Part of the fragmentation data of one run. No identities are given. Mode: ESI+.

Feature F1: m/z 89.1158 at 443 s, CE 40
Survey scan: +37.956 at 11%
#1 72.0448: 100
#2 89.1160: 90
#3 72.0814: 7
#4 71.0692: 4

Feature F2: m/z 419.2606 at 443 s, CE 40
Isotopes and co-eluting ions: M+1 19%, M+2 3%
#1 419.2604: 100
#2 418.9956: 1
#3 419.0490: 1

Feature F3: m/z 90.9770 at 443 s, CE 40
#1 65.0391: 100
#2 88.4175: 18
#3 68.4389: 15
#4 67.8288: 14
#5 85.4934: 14
#6 57.4306: 13

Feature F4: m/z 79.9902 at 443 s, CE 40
#1 53.0391: 100

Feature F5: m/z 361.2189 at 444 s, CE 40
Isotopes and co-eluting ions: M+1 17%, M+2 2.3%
#1 361.2186: 100
#2 361.4317: 1
#3 361.3876: 1

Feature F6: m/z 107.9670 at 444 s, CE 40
#1 67.0547: 100
#2 81.0703: 37
#3 93.0576: 18
#4 76.0647: 12

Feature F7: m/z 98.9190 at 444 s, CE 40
#1 98.9192: 100
#2 81.0703: 20
#3 57.0707: 15
#4 58.0660: 15

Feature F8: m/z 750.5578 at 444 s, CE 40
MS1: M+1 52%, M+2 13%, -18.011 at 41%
#1 88.1124: 100
#2 89.1158: 3
#3 387.2852: 2
#4 361.2758: 2
#5 112.8958: 2
#6 390.2769: 1

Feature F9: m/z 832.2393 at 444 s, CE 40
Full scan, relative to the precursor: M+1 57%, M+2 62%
#1 73.0472: 100
#2 355.0690: 96
#3 299.0612: 60
#4 91.0576: 38
#5 239.0942: 32
#6 149.0446: 32
#7 285.0092: 31
#8 225.0423: 26
#9 167.0552: 21
#10 356.0698: 19

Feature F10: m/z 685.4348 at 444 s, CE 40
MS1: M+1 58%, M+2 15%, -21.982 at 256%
#1 685.4319: 100
#2 73.0471: 35
#3 112.8957: 26
#4 114.8930: 17
#5 91.0576: 13
#6 430.0862: 12
#7 360.0251: 9
#8 429.0865: 9
#9 303.0670: 8
#10 225.0431: 8

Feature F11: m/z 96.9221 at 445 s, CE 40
#1 96.9220: 100
#2 55.0546: 18
#3 79.0543: 18
#4 69.0700: 14
#5 55.0180: 7

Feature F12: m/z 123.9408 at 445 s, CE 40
#1 81.0702: 100
#2 58.0894: 75

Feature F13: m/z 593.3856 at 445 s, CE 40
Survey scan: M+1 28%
#1 593.3855: 100
#2 112.8958: 20
#3 114.8938: 9
#4 535.3456: 8
#5 303.0298: 6
#6 139.9140: 6
#7 65.9357: 4
#8 65.9274: 4

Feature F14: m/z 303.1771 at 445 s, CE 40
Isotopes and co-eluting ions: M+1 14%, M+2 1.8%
#1 303.1770: 100
#2 112.8956: 2

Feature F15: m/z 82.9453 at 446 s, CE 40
#1 55.0548: 100
#2 82.9451: 21
#3 53.0028: 5
#4 53.0390: 4
#5 56.0500: 3
#6 71.0297: 3
#7 56.0585: 2

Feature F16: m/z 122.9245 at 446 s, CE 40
#1 81.0700: 100
#2 80.0500: 54
#3 100.0254: 37
#4 82.0149: 30
#5 95.0845: 28

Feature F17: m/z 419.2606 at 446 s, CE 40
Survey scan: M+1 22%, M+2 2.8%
#1 419.2604: 100
#2 419.4646: 1
#3 418.9943: 1

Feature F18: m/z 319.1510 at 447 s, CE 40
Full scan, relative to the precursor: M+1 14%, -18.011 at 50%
#1 319.1509: 100
#2 112.8958: 12
#3 256.2634: 2
#4 114.8927: 2
#5 139.9136: 1
#6 116.8907: 1
#7 96.9213: 1
#8 218.2730: 1

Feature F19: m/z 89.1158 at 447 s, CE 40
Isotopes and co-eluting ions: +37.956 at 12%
#1 72.0449: 100
#2 89.1159: 52
#3 72.0810: 8
#4 71.0693: 4
#5 73.0485: 4

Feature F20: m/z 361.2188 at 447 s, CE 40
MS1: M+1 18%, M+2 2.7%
#1 361.2185: 100
#2 361.3864: 1
#3 361.4314: 1
#4 361.0054: 1

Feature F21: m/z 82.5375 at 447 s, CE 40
#1 55.0547: 100
#2 71.0295: 33
#3 62.0243: 13
#4 80.0584: 4
#5 53.0392: 4
#6 53.0029: 3
#7 72.0285: 2

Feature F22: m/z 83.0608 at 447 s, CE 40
#1 55.0548: 100
#2 71.0295: 24
#3 62.0243: 12
#4 53.0029: 7
#5 56.0584: 4
#6 72.0284: 4
#7 53.0391: 3
#8 56.0501: 3
#9 83.0608: 2
#10 63.0230: 2

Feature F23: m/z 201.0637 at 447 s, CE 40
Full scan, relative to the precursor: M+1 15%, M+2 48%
#1 117.9904: 100
#2 76.9643: 56
#3 99.9800: 52
#4 136.0008: 30
#5 58.9539: 25
#6 137.0216: 21
#7 156.0379: 21
#8 155.0298: 17
#9 160.0376: 15
#10 178.0469: 12

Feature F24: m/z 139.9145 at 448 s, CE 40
#1 117.9904: 100
#2 58.9539: 56
#3 99.9800: 46
#4 136.0007: 28
#5 117.0395: 27
#6 99.0293: 9
#7 112.0874: 8
#8 135.0504: 6
#9 118.0407: 6
#10 85.0765: 5

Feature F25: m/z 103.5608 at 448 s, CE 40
#1 71.0295: 100
#2 60.0812: 38
#3 62.0243: 35
#4 100.0245: 32
#5 61.0845: 32
#6 82.0140: 28
#7 72.0284: 13
#8 80.0346: 11
#9 101.0259: 6
#10 102.0220: 4

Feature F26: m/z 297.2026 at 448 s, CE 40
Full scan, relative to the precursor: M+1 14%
#1 181.1190: 100
#2 167.1035: 66
#3 297.2038: 41
#4 165.0882: 27
#5 256.2624: 22
#6 138.0768: 11
#7 179.1042: 7
#8 182.1229: 6
#9 239.1618: 5
#10 96.0563: 4

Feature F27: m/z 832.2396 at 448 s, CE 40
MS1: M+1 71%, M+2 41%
#1 73.0472: 100
#2 355.0692: 99
#3 299.0613: 67
#4 149.0448: 35
#5 91.0577: 35
#6 239.0948: 34
#7 285.0088: 31
#8 225.0424: 26
#9 167.0554: 22
#10 356.0690: 20

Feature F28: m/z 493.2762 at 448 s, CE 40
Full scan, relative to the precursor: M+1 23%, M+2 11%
#1 493.2759: 100
#2 303.0246: 4
#3 184.0724: 3
#4 86.0963: 3
#5 102.1278: 2
#6 304.2619: 2
#7 112.8961: 2
#8 220.9629: 2
#9 80.0901: 2
#10 100.8529: 2

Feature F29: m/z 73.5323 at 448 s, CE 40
#1 71.0295: 100
#2 62.0243: 39
#3 56.0500: 15
#4 71.5306: 13
#5 72.0285: 10
#6 55.0548: 9
#7 63.0230: 4
#8 62.5249: 4
#9 54.4913: 2

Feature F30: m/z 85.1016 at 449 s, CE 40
#1 58.0656: 100
#2 80.0888: 54

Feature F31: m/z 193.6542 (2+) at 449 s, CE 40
#1 170.6381: 100
#2 179.6433: 33
#3 171.1391: 32
#4 161.6322: 16
#5 130.0166: 16
#6 129.0203: 15
#7 171.6385: 13
#8 121.5838: 13
#9 55.0547: 11
#10 114.5761: 10

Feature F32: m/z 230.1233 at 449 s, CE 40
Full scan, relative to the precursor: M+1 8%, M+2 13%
#1 86.9930: 100
#2 147.0499: 83
#3 105.0035: 58
#4 68.9826: 52
#5 128.0195: 50
#6 147.0086: 30
#7 110.0087: 26
#8 123.9908: 18
#9 105.9804: 18
#10 170.0656: 17

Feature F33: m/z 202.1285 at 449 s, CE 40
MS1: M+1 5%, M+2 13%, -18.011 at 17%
#1 119.9876: 100
#2 78.9614: 60
#3 101.9771: 57
#4 118.9914: 35
#5 137.9981: 32
#6 60.9510: 26
#7 139.0184: 21
#8 77.9651: 20
#9 100.9811: 20
#10 157.0289: 19

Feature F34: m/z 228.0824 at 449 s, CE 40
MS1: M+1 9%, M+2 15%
#1 145.0092: 100
#2 121.9933: 69
#3 103.9830: 49
#4 164.0416: 27
#5 182.9569: 22
#6 163.0198: 19
#7 85.9727: 18
#8 187.0543: 16
#9 126.9989: 16
#10 146.0094: 15

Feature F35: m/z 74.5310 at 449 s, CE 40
#1 71.5303: 100
#2 72.0284: 80
#3 62.5248: 42
#4 56.0501: 41
#5 63.0231: 27
#6 71.0299: 10

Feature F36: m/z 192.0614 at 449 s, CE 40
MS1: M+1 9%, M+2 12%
#1 128.0192: 100
#2 110.0089: 43
#3 82.0141: 25
#4 68.9826: 25
#5 100.0247: 14
#6 129.0201: 14
#7 86.9928: 13
#8 146.0295: 7
#9 170.0655: 6
#10 111.0099: 5

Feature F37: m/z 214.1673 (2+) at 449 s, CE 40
#1 170.6382: 100
#2 179.6434: 34
#3 171.1393: 32
#4 208.9543: 23
#5 161.6327: 20
#6 171.6376: 17
#7 180.1444: 10
#8 182.1457: 10
#9 121.5838: 8
#10 162.1341: 8

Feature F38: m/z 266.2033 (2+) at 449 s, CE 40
#1 200.9229: 100
#2 242.9699: 48
#3 223.9388: 46
#4 201.9240: 20
#5 182.9127: 19
#6 86.9931: 15
#7 128.0192: 14
#8 68.9826: 13
#9 110.0088: 11
#10 243.9708: 10

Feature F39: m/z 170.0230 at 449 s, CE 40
#1 86.9930: 100
#2 68.9826: 66
#3 105.0033: 59
#4 128.0190: 39
#5 110.0087: 25
#6 82.0141: 20
#7 147.0499: 15
#8 87.9938: 12
#9 100.0245: 12
#10 69.9834: 8

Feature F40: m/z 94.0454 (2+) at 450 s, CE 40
#1 71.0295: 100
#2 62.0243: 71
#3 71.5302: 19
#4 82.0141: 15
#5 72.0282: 15
#6 62.5250: 12
#7 63.0229: 10
#8 100.0245: 9
#9 82.5373: 3
#10 53.0191: 3

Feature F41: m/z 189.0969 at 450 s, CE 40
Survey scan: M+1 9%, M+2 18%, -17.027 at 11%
#1 86.9930: 100
#2 105.0034: 76
#3 68.9826: 54
#4 147.0502: 36
#5 123.9910: 17
#6 87.9938: 11
#7 105.9807: 9
#8 147.0092: 9
#9 106.0046: 8
#10 69.9833: 6

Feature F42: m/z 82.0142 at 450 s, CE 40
#1 71.0295: 100
#2 62.0243: 50
#3 55.0547: 22
#4 82.0141: 14
#5 80.0347: 5
#6 53.0191: 2
#7 78.0374: 2
#8 53.0389: 1
#9 80.0573: 1

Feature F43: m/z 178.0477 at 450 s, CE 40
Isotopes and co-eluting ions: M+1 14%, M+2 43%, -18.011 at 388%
#1 76.9643: 100
#2 117.9905: 46
#3 58.9539: 28
#4 136.0007: 25
#5 137.0218: 24
#6 99.9800: 23
#7 155.0350: 19
#8 94.9747: 18
#9 115.0113: 15
#10 137.0016: 9

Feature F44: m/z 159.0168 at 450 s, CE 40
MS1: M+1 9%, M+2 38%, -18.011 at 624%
#1 117.9904: 100
#2 76.9643: 91
#3 99.9801: 55
#4 58.9539: 49
#5 136.0008: 33
#6 94.9747: 18
#7 117.0397: 17
#8 137.0219: 9
#9 99.0293: 8
#10 155.0332: 6

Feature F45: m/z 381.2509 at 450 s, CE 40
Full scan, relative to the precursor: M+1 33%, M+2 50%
#1 322.2586: 100
#2 358.2346: 88
#3 340.2269: 84
#4 320.2428: 33
#5 323.2611: 24
#6 359.2367: 24
#7 341.2146: 20
#8 302.2316: 11
#9 304.2482: 11
#10 318.2271: 9

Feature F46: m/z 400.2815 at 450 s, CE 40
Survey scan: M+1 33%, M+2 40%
#1 322.2583: 100
#2 358.2344: 87
#3 340.2238: 71
#4 320.2427: 35
#5 359.2361: 35
#6 323.2604: 30
#7 341.2152: 29
#8 198.9254: 24
#9 200.9230: 22
#10 335.8731: 14

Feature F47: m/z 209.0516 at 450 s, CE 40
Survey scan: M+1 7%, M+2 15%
#1 145.0091: 100
#2 163.0196: 21
#3 103.9830: 20
#4 126.9987: 17
#5 146.0098: 15
#6 121.9933: 15
#7 85.9727: 12
#8 168.0248: 9
#9 149.0237: 5
#10 145.0303: 3

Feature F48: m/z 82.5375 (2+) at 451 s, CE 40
#1 71.0295: 100
#2 62.0243: 44
#3 71.5302: 18
#4 55.0547: 15
#5 72.0282: 12
#6 100.0245: 12
#7 62.5248: 7
#8 63.0229: 6
#9 80.0344: 3
#10 82.5371: 2

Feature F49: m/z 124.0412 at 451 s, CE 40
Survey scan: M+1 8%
#1 102.0220: 100
#2 101.0255: 95
#3 84.0117: 67
#4 83.0152: 55
#5 100.0242: 19
#6 119.0361: 15
#7 120.0327: 15
#8 82.0141: 14
#9 124.0401: 6
#10 117.0399: 6

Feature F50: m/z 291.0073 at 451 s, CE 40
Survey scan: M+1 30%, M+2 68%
#1 225.9443: 100
#2 267.9918: 52
#3 248.9605: 48
#4 68.9826: 39
#5 86.9930: 38
#6 128.0190: 34
#7 110.0086: 21
#8 243.9545: 21
#9 226.9454: 19
#10 105.0033: 16

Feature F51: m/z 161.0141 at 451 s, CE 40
#1 119.9875: 100
#2 78.9614: 100
#3 60.9510: 56
#4 101.9771: 56
#5 137.9981: 35
#6 77.9650: 30
#7 118.9915: 24
#8 96.9719: 19
#9 76.9642: 15
#10 59.9546: 15

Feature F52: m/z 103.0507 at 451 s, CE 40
#1 71.0295: 100
#2 62.0243: 41
#3 82.0141: 41
#4 100.0245: 40
#5 80.0349: 8
#6 101.0255: 6
#7 83.0150: 5
#8 60.0812: 5
#9 61.0845: 5
#10 62.9483: 4

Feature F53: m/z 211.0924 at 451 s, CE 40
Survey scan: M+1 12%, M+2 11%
#1 128.0191: 100
#2 86.9930: 71
#3 147.0498: 54
#4 68.9826: 51
#5 110.0088: 46
#6 105.0034: 39
#7 147.0079: 23
#8 82.0141: 22
#9 129.0207: 15
#10 100.0246: 14

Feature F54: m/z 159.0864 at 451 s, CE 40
#1 117.9904: 100
#2 76.9643: 99
#3 99.9800: 60
#4 58.9538: 55
#5 136.0007: 33
#6 94.9747: 20
#7 117.0396: 15
#8 137.0215: 9
#9 99.0293: 7
#10 155.0334: 6

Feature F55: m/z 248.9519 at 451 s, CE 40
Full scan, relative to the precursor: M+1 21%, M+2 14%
#1 225.9363: 100
#2 202.9201: 90
#3 128.0191: 30
#4 68.9826: 25
#5 110.0088: 23
#6 130.0165: 16
#7 226.9373: 15
#8 86.9929: 13
#9 184.9103: 13
#10 82.0141: 12

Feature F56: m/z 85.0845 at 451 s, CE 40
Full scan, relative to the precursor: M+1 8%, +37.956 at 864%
#1 69.0703: 100
#2 53.5947: 73

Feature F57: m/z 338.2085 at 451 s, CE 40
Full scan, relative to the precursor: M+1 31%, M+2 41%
#1 338.2074: 100
#2 320.2426: 73
#3 321.2444: 18
#4 302.2314: 17
#5 318.2271: 15
#6 221.9404: 8
#7 300.2161: 7
#8 198.9248: 7
#9 222.1321: 5
#10 303.2353: 4

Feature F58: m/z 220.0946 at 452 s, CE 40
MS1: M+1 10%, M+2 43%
#1 76.9643: 100
#2 117.9904: 56
#3 137.0214: 48
#4 155.0321: 37
#5 99.9801: 31
#6 58.9539: 26
#7 160.0373: 23
#8 178.0478: 18
#9 136.0008: 16
#10 94.9748: 15

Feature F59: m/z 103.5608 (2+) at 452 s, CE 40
#1 71.0295: 100
#2 62.0243: 46
#3 100.0245: 36
#4 82.0141: 36
#5 71.5302: 20
#6 72.0281: 13
#7 80.0350: 8
#8 62.5249: 8
#9 101.0257: 6
#10 62.9483: 5

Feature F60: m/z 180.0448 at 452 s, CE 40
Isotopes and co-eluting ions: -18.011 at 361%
#1 78.9614: 100
#2 119.9875: 46
#3 117.0395: 29
#4 60.9510: 28
#5 139.0187: 27
#6 137.9984: 27
#7 157.0295: 24
#8 101.9772: 23
#9 96.9718: 20
#10 77.9651: 19

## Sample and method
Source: Homo sapiens
Mass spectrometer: Thermo Orbitrap Exploris 120
Preparation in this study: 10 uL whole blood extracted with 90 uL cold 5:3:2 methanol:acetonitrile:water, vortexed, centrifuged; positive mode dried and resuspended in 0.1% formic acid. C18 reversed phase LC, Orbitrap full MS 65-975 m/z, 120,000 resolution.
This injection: material: whole blood; method: positive ion mode, C18; chromatography: Reversed phase; ACQUITY UPLC BEH C18 (100 x 2.1mm,1.7um)
Title: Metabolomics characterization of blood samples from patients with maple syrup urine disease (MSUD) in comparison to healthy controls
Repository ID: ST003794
